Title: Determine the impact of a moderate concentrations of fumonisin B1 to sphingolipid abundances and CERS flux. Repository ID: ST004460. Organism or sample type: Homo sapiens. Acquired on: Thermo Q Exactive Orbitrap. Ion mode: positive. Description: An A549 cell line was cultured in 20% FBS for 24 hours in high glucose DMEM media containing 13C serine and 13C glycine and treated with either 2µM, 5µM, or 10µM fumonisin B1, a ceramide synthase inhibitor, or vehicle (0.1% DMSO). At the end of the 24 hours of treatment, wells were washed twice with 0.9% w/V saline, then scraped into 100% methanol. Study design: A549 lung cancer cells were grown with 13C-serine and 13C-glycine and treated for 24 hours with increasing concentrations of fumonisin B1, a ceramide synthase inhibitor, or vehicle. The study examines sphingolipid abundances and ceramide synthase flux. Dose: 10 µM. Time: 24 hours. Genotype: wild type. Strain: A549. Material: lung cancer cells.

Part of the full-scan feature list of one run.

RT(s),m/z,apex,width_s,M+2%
1015,948.793,3.2e5,39,-
1015,1005.869,2.5e5,34,-
1016,908.771,9.0e5,17,-
1016,834.755,6.6e5,37,-
1016,1578.427,1.4e5,16,-
1017,1572.431,3.0e5,19,-
1017,1573.432,4.7e5,18,102
1017,1500.074,2.1e5,14,-
1017,910.776,2.0e5,13,-
1018,1577.429,2.3e5,18,-
1018,951.742,2.1e5,39,-
1018,913.727,1.4e5,16,-
1020,946.787,1.4e6,40,-
1021,550.593,1.5e5,8,-
1023,931.853,9.7e5,60,-
1023,698.666,3.4e5,9,-
1023,703.622,2.2e5,9,15
1023,663.629,2.2e5,9,-
1023,952.746,1.7e5,31,-
1024,839.788,1.8e5,15,-
1025,1451.062,4.3e5,12,-
1025,982.874,2.3e5,42,-
1026,1476.996,1.6e5,12,-
1026,1001.758,2.8e5,16,40
1027,1449.055,9.7e5,12,-
1027,1454.011,5.1e5,12,48
1027,1432.029,2.9e5,10,-
1027,943.853,1.6e5,34,-
1027,1452.065,1.5e5,11,-
1027,882.735,1.5e5,8,-
1027,778.745,1.4e5,30,-
1028,928.774,2.9e5,17,-
1028,1475.993,1.8e5,11,-
1029,1034.302,1.8e5,12,-
1029,942.849,2.5e5,27,-
1030,729.637,3.1e5,9,13
1030,689.645,2.1e5,21,-
1030,724.682,4.9e5,19,-
1032,1202.336,1.4e6,7,109
1032,1033.802,1.3e5,12,-
1032,371.163,2.4e5,126,-
1034,952.776,1.9e5,7,-
1035,773.812,1.4e5,10,-
1037,798.746,4.8e5,13,-
1037,523.473,3.2e5,16,-
1037,790.838,1.4e5,10,-
1037,817.669,1.4e5,13,-
1038,551.504,2.2e5,14,-
1038,801.695,6.0e5,13,-
1038,873.774,5.6e5,46,-
1038,971.790,3.4e5,15,-
1039,877.726,1.9e5,33,-
1039,980.865,7.1e5,53,-
1040,970.787,4.8e5,16,-
1043,934.881,3.7e5,28,-
1043,1503.011,1.5e5,15,-
1043,550.556,1.4e5,8,-
1043,872.771,9.9e5,40,-
1043,1475.071,7.9e5,16,43
1043,1480.026,4.0e5,16,47
1043,1458.044,2.0e5,15,-
1043,533.530,1.4e5,10,-
1045,862.823,2.2e5,28,-
1045,1502.008,1.5e5,17,-
1048,922.787,1.5e6,40,-
1048,892.834,2.5e5,23,-
1048,934.787,3.9e5,18,-
1049,722.593,6.6e5,14,5
1049,860.771,2.0e5,17,-
1049,737.564,2.7e5,13,-
1050,750.697,3.2e5,10,-
1050,884.771,1.9e5,15,-
1050,721.590,1.2e6,16,-
1050,923.790,9.6e5,40,-
1051,370.355,5.1e5,19,-
1051,927.742,2.4e5,38,31
1051,935.787,2.1e5,17,-
1052,823.759,1.5e5,26,-
1052,973.805,2.6e5,16,-
1052,755.653,1.8e5,12,-
1054,666.619,8.0e5,15,15
1054,487.460,3.3e5,10,-
1054,752.622,3.3e5,10,-
1054,822.755,2.7e5,24,-
1054,1176.830,1.4e5,14,-
1054,861.774,1.3e5,23,-
1056,736.648,1.4e6,10,13
1056,486.457,1.1e6,10,-
1056,671.574,6.5e5,13,16
1056,500.472,4.1e5,10,-
1056,972.802,3.5e5,24,-
1056,730.687,2.3e5,9,-
1071,627.536,1.4e5,14,-
1073,984.560,2.1e5,13,-
1079,439.886,2.0e5,34,-
1094,440.863,2.6e5,163,-
1097,616.827,1.3e5,143,-
1108,418.881,3.0e5,159,-
1110,594.845,1.9e5,121,-
1113,572.863,1.9e5,126,-
1281,760.302,1.5e5,2,-
